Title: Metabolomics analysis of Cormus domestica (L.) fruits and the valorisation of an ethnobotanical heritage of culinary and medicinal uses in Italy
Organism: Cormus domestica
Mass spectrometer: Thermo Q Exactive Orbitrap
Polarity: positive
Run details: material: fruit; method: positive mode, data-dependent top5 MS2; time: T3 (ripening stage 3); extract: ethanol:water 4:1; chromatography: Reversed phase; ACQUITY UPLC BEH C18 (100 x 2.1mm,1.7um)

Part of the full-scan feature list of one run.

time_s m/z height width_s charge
84 289.0230 4.9e5 15 -
86 159.1127 1.0e6 18 -
86 155.0338 5.3e5 23 -
86 142.0862 4.9e5 19 -
86 181.0946 7.4e5 18 -
87 118.9425 9.0e5 125 -
87 257.0993 5.0e5 36 -
88 257.2473 5.1e5 122 -
89 139.0388 1.5e6 20 -
91 323.0736 8.2e5 9 -
92 102.9702 3.7e6 57 -
92 120.9807 1.9e6 9 -
93 159.0130 3.7e6 165 -
94 111.0232 1.7e6 132 -
94 105.0032 8.6e5 124 -
94 93.0126 4.7e5 183 -
96 87.0804 2.4e6 12 -
97 102.9702 3.6e6 4 -
98 201.1095 1.3e6 15 -
98 148.9757 9.1e5 23 -
100 122.9738 8.2e5 189 -
101 262.1648 9.7e5 13 -
101 232.1178 7.5e5 19 -
103 239.0888 6.7e5 13 -
104 102.9702 3.9e6 20 -
104 244.2018 2.1e6 9 1
104 221.0420 8.3e5 5 -
105 245.1358 1.1e6 23 -
106 171.0987 6.3e5 15 -
107 399.1260 7.0e5 10 -
108 90.9476 6.4e5 118 -
108 153.0544 4.9e5 3 -
108 148.9756 8.8e5 3 -
109 120.9807 2.0e6 75 -
109 141.0545 9.9e5 71 -
112 125.0596 2.3e6 12 1
112 143.0702 1.0e6 13 -
112 161.0808 6.8e5 13 -
112 136.1120 3.1e6 15 1
112 103.0541 5.0e5 10 -
113 172.9923 1.4e6 126 -
114 121.0075 1.1e6 246 -
114 148.9757 9.5e5 11 -
115 289.1257 6.6e5 39 -
115 199.0573 6.0e5 15 -
117 197.0779 5.2e5 17 -
118 329.1206 9.6e5 23 -
120 225.0731 1.5e6 13 -
120 167.0129 5.3e5 197 -
120 150.9687 3.0e6 254 -
120 144.9974 1.4e6 126 -
120 220.1178 7.8e5 12 -
120 248.1492 5.8e5 13 -
120 153.0544 4.8e5 4 -
121 149.9609 3.3e6 122 -
124 102.9702 3.8e6 7 -
124 136.9531 9.0e5 112 -
124 211.0574 5.0e5 13 -
125 148.9757 9.8e5 13 -
125 177.9558 9.1e5 120 -
126 155.0338 5.9e5 19 -
127 163.9649 6.3e5 136 -
127 153.0546 5.2e5 19 -
128 127.0752 9.0e5 38 -
128 131.9502 5.6e5 130 -
128 167.0673 5.0e5 16 -
130 102.9702 3.9e6 5 -
131 167.9714 9.6e5 117 -
131 139.0180 8.9e5 173 -
132 134.0599 1.1e6 9 -
132 174.0524 7.4e5 9 -
133 161.9694 1.4e6 166 -
133 159.9690 1.8e6 139 -
133 113.9636 1.6e6 124 -
133 241.1044 6.2e5 19 -
136 169.9601 4.9e5 159 -
136 155.0339 4.8e5 8 -
138 311.0737 2.7e6 9 1
138 127.0752 8.6e5 6 -
138 289.0917 6.6e5 10 -
139 102.9702 3.8e6 13 -
139 216.1230 5.3e5 15 -
141 183.0624 7.7e5 13 -
141 155.0702 6.1e5 75 -
144 197.0780 7.5e5 15 -
145 116.9718 9.5e5 130 -
145 153.0545 5.1e5 4 -
146 116.9858 4.9e6 106 -
146 148.9757 9.3e5 16 -
146 130.9651 9.1e5 256 -
147 339.1050 4.6e6 6 1
147 141.9585 4.3e6 249 -
147 137.0596 3.1e6 7 1
147 172.9767 2.6e6 125 -
147 167.9633 8.4e5 170 -
147 334.1495 6.6e5 6 -
147 355.0790 6.6e5 6 -
150 323.0737 1.1e6 13 -
152 183.0986 9.7e5 11 -
152 148.9757 8.7e5 23 -
153 355.0998 1.4e6 8 1
153 146.0599 7.5e5 12 -
153 203.1389 5.9e5 8 -
153 171.0655 5.9e5 19 -
154 102.9702 3.4e6 10 -
154 127.0752 5.4e5 9 -
154 153.0545 5.2e5 27 -
155 116.9858 5.7e6 8 1
155 119.0189 2.0e6 288 -
155 178.1225 1.5e6 25 1
155 239.0887 5.4e5 11 -
156 222.1487 2.3e6 6 1
158 181.9870 1.7e6 224 -
158 127.0752 6.4e5 7 -
159 220.1178 4.9e6 10 1
159 242.0997 1.7e6 11 1
159 181.0466 5.9e5 6 -
159 353.0842 3.2e6 7 -
159 169.0495 2.1e6 15 -
159 348.1288 1.2e6 10 -
161 140.0681 2.6e6 83 -
161 160.9598 1.1e6 340 1
163 359.1311 5.5e5 6 -
163 151.0364 7.3e5 7 -
164 329.1205 5.4e5 11 -
164 180.1382 5.2e5 5 -
165 127.0752 5.8e5 6 -
166 323.1101 2.0e6 6 1
166 339.0841 5.8e5 6 -
167 211.0939 2.7e6 9 1
167 231.0837 9.8e5 12 -
167 171.0997 5.3e5 9 -
168 234.1698 7.4e5 10 -
168 206.1386 5.7e5 6 -
169 217.1044 3.4e6 10 1
169 195.1227 1.6e6 11 -
169 243.1202 1.2e6 9 -
169 240.1804 9.1e5 11 -
169 171.1016 7.8e5 11 -
170 372.1288 1.9e6 6 1
170 179.0337 1.4e6 7 -
170 193.0706 1.3e6 10 -
170 163.0316 9.2e5 7 -
170 391.0422 6.5e5 5 -
170 157.0496 6.0e5 17 -
170 398.1445 5.9e5 4 -
171 375.0685 6.1e6 10 1
171 370.1129 3.3e6 10 1
171 136.1120 2.3e6 13 1
171 194.1175 2.1e6 58 -
171 138.0912 7.8e5 10 -
171 127.0752 7.2e5 10 -
171 123.0997 5.6e5 46 -
172 318.1548 1.5e6 6 1
172 287.0600 4.9e5 13 -
172 213.0729 4.8e5 6 -
173 116.9858 5.8e6 5 -
173 183.0989 4.4e6 7 1
173 143.1066 1.5e6 9 -
173 161.1171 9.8e5 7 -
173 146.1538 5.1e5 48 -
174 206.1750 7.2e5 7 -
174 232.1541 5.9e5 8 -
174 233.5546 5.8e5 10 -
174 107.0854 5.4e5 9 -
175 454.0190 1.8e6 10 -
175 455.0266 1.6e6 10 1
175 226.5466 9.2e5 10 -
175 423.0769 7.0e5 10 -
175 431.0449 6.5e5 11 -
175 347.1314 6.4e5 9 -
175 238.1072 6.1e5 5 -
175 557.1481 5.7e5 10 -
175 243.0474 4.7e5 10 -
175 462.0216 4.7e5 10 -
175 135.0439 5.0e6 10 1
175 393.0580 2.8e6 10 1
175 216.1229 2.7e6 7 1
175 143.0337 2.6e6 4 -
175 371.0972 2.2e6 10 1
175 400.1600 1.8e6 4 1
175 374.0756 1.8e6 9 2
175 332.1339 1.7e6 8 -
175 551.1228 1.2e6 4 2
175 439.0546 1.2e6 10 -
175 729.1636 1.0e6 9 1
175 463.0212 9.1e5 10 1
175 385.1126 8.7e5 10 -
175 117.0334 7.2e5 9 -
175 222.1123 6.9e5 10 -
175 107.0491 6.1e5 10 -
175 325.0918 5.2e5 10 -
175 151.0388 5.1e5 11 -
175 425.0646 4.9e5 10 -
175 726.2238 4.8e5 3 -
175 728.1710 4.8e5 7 2
176 303.1050 2.0e6 6 -
176 168.0654 1.3e6 6 -
177 334.1495 2.4e6 8 1
177 171.0623 1.3e6 7 -
177 180.1017 1.2e6 9 -
177 271.1150 5.8e5 18 -
177 421.1677 5.6e5 5 -
177 353.0640 4.8e5 7 -
178 339.1049 6.2e6 4 1
179 157.0833 3.8e6 11 1
179 169.0467 6.6e5 6 -
180 102.9702 2.8e6 19 -
180 337.0893 1.9e6 8 1
180 120.9808 1.3e6 53 -
180 115.0389 3.1e6 121 -
180 104.9633 2.4e6 243 -
180 143.0338 2.2e6 15 -
180 167.0690 6.1e5 13 -
180 214.0708 4.7e5 10 -
181 211.0574 1.1e6 8 -
181 280.1631 1.0e6 9 -
181 258.1811 9.3e5 10 -
182 169.0856 6.0e5 21 -
183 131.0702 1.2e6 6 -
184 183.0989 3.1e6 7 1
184 222.1487 2.1e6 5 1
184 301.1257 1.0e6 8 -
184 209.0893 1.2e6 7 -
185 143.1066 9.8e5 14 -
185 148.9758 6.5e5 65 -
185 224.1279 6.4e5 7 -
186 134.9963 4.1e6 75 -
186 227.1251 1.5e6 11 -
186 369.1154 1.3e6 8 -
186 204.1593 9.6e5 6 -
186 197.1283 9.1e5 572 -
186 167.0704 8.5e5 8 -
186 187.1327 5.8e5 6 -
186 159.1014 5.5e5 6 -
187 149.0024 2.0e6 334 -
187 127.0752 1.1e6 10 -
187 112.9657 5.5e5 268 -
188 223.0939 4.2e6 6 1
188 246.1699 3.4e6 6 1
188 183.1019 2.3e6 3 1
188 123.0803 2.2e6 8 1
188 125.0596 1.6e6 7 -
188 325.0917 1.4e6 8 1
188 169.0496 1.4e6 7 -
188 365.0842 9.7e5 14 -
188 272.1968 9.1e5 8 -
188 201.1121 6.6e5 6 -
188 294.1787 5.5e5 7 -
189 253.1521 2.7e6 6 -
189 231.1702 2.1e6 7 -
189 309.0944 7.2e5 11 -
189 227.0789 1.1e6 6 -
189 146.0599 9.5e5 6 -
189 159.0916 6.3e5 6 -
190 204.1230 5.7e6 6 1
190 232.1542 5.3e6 6 1
190 109.0647 3.4e6 6 1
190 179.0675 3.0e6 6 1
190 187.0967 1.9e6 6 1
190 225.0521 1.4e6 6 -
190 127.0752 1.3e6 12 -
190 168.0654 1.1e6 6 -
190 97.0647 1.1e6 6 -
190 157.0860 7.7e5 6 -
190 202.1436 7.5e5 6 -
190 389.1417 5.6e5 6 -
190 174.1123 5.4e5 6 -
190 155.0339 5.1e5 9 -
191 226.1912 2.4e6 5 1
191 183.0986 1.2e6 6 -
191 359.1311 5.4e5 10 -
192 102.0913 5.3e6 5 1
192 161.9812 7.4e5 273 -
193 185.1147 5.6e6 6 -
193 127.1116 4.1e6 6 -
193 102.9702 2.5e6 15 -
193 145.1222 2.2e6 6 1
193 163.1327 1.2e6 6 -
193 139.0728 1.2e6 5 -
193 117.0909 1.0e6 5 -
194 229.1408 8.9e5 6 -
194 255.1201 5.1e5 6 -
196 383.0947 1.2e6 6 -
196 165.0547 5.6e5 7 -
196 244.1179 5.5e5 5 -
197 157.0834 6.0e6 5 1
197 101.0960 2.7e6 6 -
197 140.0681 2.6e6 55 -
197 135.1014 2.0e6 5 -
197 180.1593 5.5e5 5 -
197 83.0854 5.3e6 6 1
197 119.1066 1.8e6 5 -
197 269.0995 6.3e5 6 -
197 220.1694 5.9e5 4 -
199 133.0647 2.7e6 6 1
199 115.0753 2.3e6 6 -
199 157.0859 2.3e6 4 1
199 220.1542 1.7e6 5 -
199 241.1044 1.1e6 11 -
199 335.1100 1.1e6 6 1
199 97.0647 9.9e5 6 -
199 123.0416 8.9e5 5 -
199 213.0522 8.3e5 5 -
199 139.0752 7.7e5 25 -
199 271.1515 5.7e5 8 -
199 149.0596 5.4e5 7 -
200 236.1644 4.4e6 5 1
200 413.1416 6.7e5 6 -
201 208.1331 5.7e5 6 -
201 471.1472 5.0e5 6 -
201 231.1702 1.9e6 5 1
202 134.9963 4.4e6 11 -
202 208.1906 1.0e6 6 -
202 347.2402 9.2e5 4 -
202 247.0852 8.2e5 6 -
202 174.0287 5.4e5 156 -
203 229.1046 1.4e6 5 -
203 171.0333 6.0e5 196 -
203 117.0909 5.1e5 6 -
204 301.1257 2.7e6 5 1
204 347.1675 1.3e6 8 -
205 83.0854 3.0e6 5 -
205 136.0732 2.8e6 5 -
205 141.0895 1.6e6 9 -
205 101.0960 1.2e6 5 -
205 181.0466 1.2e6 5 -
205 167.0674 1.0e6 5 -
205 151.0753 9.2e5 7 -
205 195.0625 7.2e5 6 -
205 145.0858 5.5e5 6 -
205 353.1205 1.3e6 6 1
206 303.1414 2.5e6 5 1
206 274.1647 9.1e5 5 -
206 125.0232 8.2e5 122 -
206 269.1470 5.4e5 4 -
207 181.0832 2.5e6 5 -
207 102.9702 2.2e6 123 -
207 251.0889 1.8e6 4 -
207 204.1593 5.2e5 5 -
209 173.0287 4.8e6 286 -
209 255.1201 6.2e5 6 -
209 273.1671 5.8e5 10 -
209 134.9963 4.6e6 10 -
209 143.0338 2.1e6 63 -
210 339.1074 4.6e6 4 1
210 361.0892 3.6e6 4 1
210 213.0731 2.4e6 4 -
210 183.0986 1.6e6 9 -
210 173.0808 1.2e6 4 -
210 179.0705 1.2e6 6 -
210 127.0752 1.2e6 14 -
210 191.0913 5.1e5 6 -
211 275.1100 1.7e6 5 -
211 195.0989 1.7e6 5 -
211 165.0523 9.6e5 5 -
211 323.1100 9.5e5 5 -
212 171.0652 2.5e6 5 -
212 193.0470 1.5e6 4 -
212 305.0655 8.7e5 6 -
212 213.1094 4.7e5 5 -
213 261.1308 4.3e6 5 1
213 239.1487 2.2e6 5 -
213 284.2067 1.5e6 5 -
213 256.1753 7.1e5 5 -
213 385.1466 6.6e5 5 -
213 229.1408 6.2e5 5 -
213 367.0998 6.1e5 5 -
213 262.1648 5.6e5 4 -
214 163.0388 2.6e6 5 1
214 229.1545 8.8e5 11 -
214 377.0841 6.1e5 5 -
214 195.0655 1.3e6 5 -
214 237.1095 5.5e5 5 -
214 353.1205 5.1e5 4 -
214 154.0862 4.8e5 5 -
215 246.1699 7.3e5 6 -
215 201.1124 6.1e5 5 -
215 541.1527 5.9e5 5 -
216 223.0939 4.7e6 5 1
216 141.0909 2.2e6 6 -
216 123.0803 1.8e6 6 -
216 225.0522 1.3e6 4 -
216 353.0995 9.9e5 5 -
216 285.1308 6.3e5 6 -
216 301.1257 6.0e5 7 -
217 109.0648 3.5e6 6 1
217 332.1703 2.5e6 4 1
217 187.0965 2.1e6 5 -
218 133.0647 3.4e6 5 1
218 335.1100 2.9e6 5 1
218 330.1546 1.1e6 4 -
218 153.0545 9.1e5 12 -
218 167.0705 6.5e5 6 -
218 171.0652 6.4e5 3 -
218 325.1257 4.7e5 6 -
218 173.0809 6.2e6 4 1
218 155.0702 3.7e6 4 1
218 190.1073 2.6e6 4 -
218 137.0596 1.6e6 5 -
